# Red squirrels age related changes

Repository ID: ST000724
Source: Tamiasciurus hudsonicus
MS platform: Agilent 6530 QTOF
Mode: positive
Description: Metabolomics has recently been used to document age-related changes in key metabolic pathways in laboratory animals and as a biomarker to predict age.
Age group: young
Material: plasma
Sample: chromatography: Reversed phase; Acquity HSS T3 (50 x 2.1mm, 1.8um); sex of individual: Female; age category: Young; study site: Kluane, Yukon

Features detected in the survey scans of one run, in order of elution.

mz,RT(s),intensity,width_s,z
142.033,1722,1.6e3,4,-
735.587,1723,2.2e3,17,-
659.525,1724,6.2e3,9,1
913.729,1724,1.7e3,37,-
185.111,1724,2.5e3,21,-
926.747,1724,2.0e3,22,1
144.973,1725,1.9e3,16,-
305.014,1726,3.0e3,7,-
671.566,1727,5.4e3,56,1
128.980,1728,2.2e3,9,-
886.678,1729,6.7e3,56,-
152.947,1729,1.9e3,68,-
909.775,1730,2.2e3,82,1
370.356,1730,2.0e3,79,-
887.681,1731,2.8e3,52,-
745.631,1731,2.2e3,40,-
904.750,1732,4.1e3,81,-
575.505,1732,1.7e3,40,-
305.020,1733,3.0e3,11,-
883.763,1735,2.5e3,72,-
687.572,1736,2.7e3,27,-
829.715,1737,3.0e3,15,-
905.754,1737,2.5e3,59,-
857.517,1738,2.5e3,35,-
170.984,1741,1.7e3,3,-
949.732,1743,3.2e3,109,-
142.032,1744,1.7e3,4,-
889.720,1745,1.7e3,47,-
821.663,1746,1.9e3,27,-
393.298,1748,4.6e3,152,-
825.693,1748,2.3e3,65,-
144.973,1748,1.8e3,6,-
926.742,1749,2.5e3,20,-
896.729,1749,2.2e3,14,-
122.054,1749,1.9e3,136,-
466.824,1750,1.8e3,12,2
894.698,1750,6.6e3,13,1
128.977,1750,2.0e3,5,-
672.576,1750,1.8e3,14,-
916.680,1751,3.0e3,12,-
917.700,1751,2.2e3,16,-
887.680,1752,1.7e3,8,-
214.987,1752,2.7e3,85,-
922.758,1752,1.6e3,29,-
735.587,1753,2.3e3,11,-
158.012,1754,2.2e3,28,-
923.756,1755,2.8e3,65,-
660.627,1756,3.2e3,10,1
272.949,1756,2.2e3,50,-
144.976,1757,2.1e3,4,-
128.983,1758,2.4e3,24,-
950.732,1758,2.2e3,38,-
454.824,1759,1.9e3,14,-
290.928,1759,2.5e3,22,-
893.700,1759,2.1e3,7,-
872.730,1759,1.6e3,6,-
152.947,1760,2.0e3,51,-
870.701,1761,6.3e3,13,1
158.999,1761,3.3e3,122,-
892.683,1761,2.6e3,9,-
185.114,1761,2.6e3,11,-
128.979,1761,1.8e3,3,-
144.065,1763,1.7e3,13,-
883.763,1765,2.4e3,16,1
139.981,1766,2.4e3,45,-
685.543,1768,2.4e3,50,-
954.754,1769,1.9e3,36,1
144.974,1769,1.8e3,4,-
704.593,1769,1.7e3,10,-
703.566,1770,3.4e3,12,-
305.019,1771,2.9e3,15,-
872.762,1772,2.4e3,6,-
139.978,1774,1.9e3,4,-
650.645,1775,8.2e3,10,1
632.634,1775,4.4e3,9,1
185.109,1776,2.4e3,20,-
122.054,1777,1.9e3,26,-
701.552,1778,3.1e3,21,1
144.973,1780,1.8e3,8,-
929.728,1781,3.6e3,22,1
147.957,1782,1.8e3,3,-
128.979,1786,2.1e3,8,-
185.111,1786,2.7e3,15,-
128.982,1789,2.0e3,18,-
182.971,1792,5.0e3,4,-
841.689,1795,2.5e3,5,-
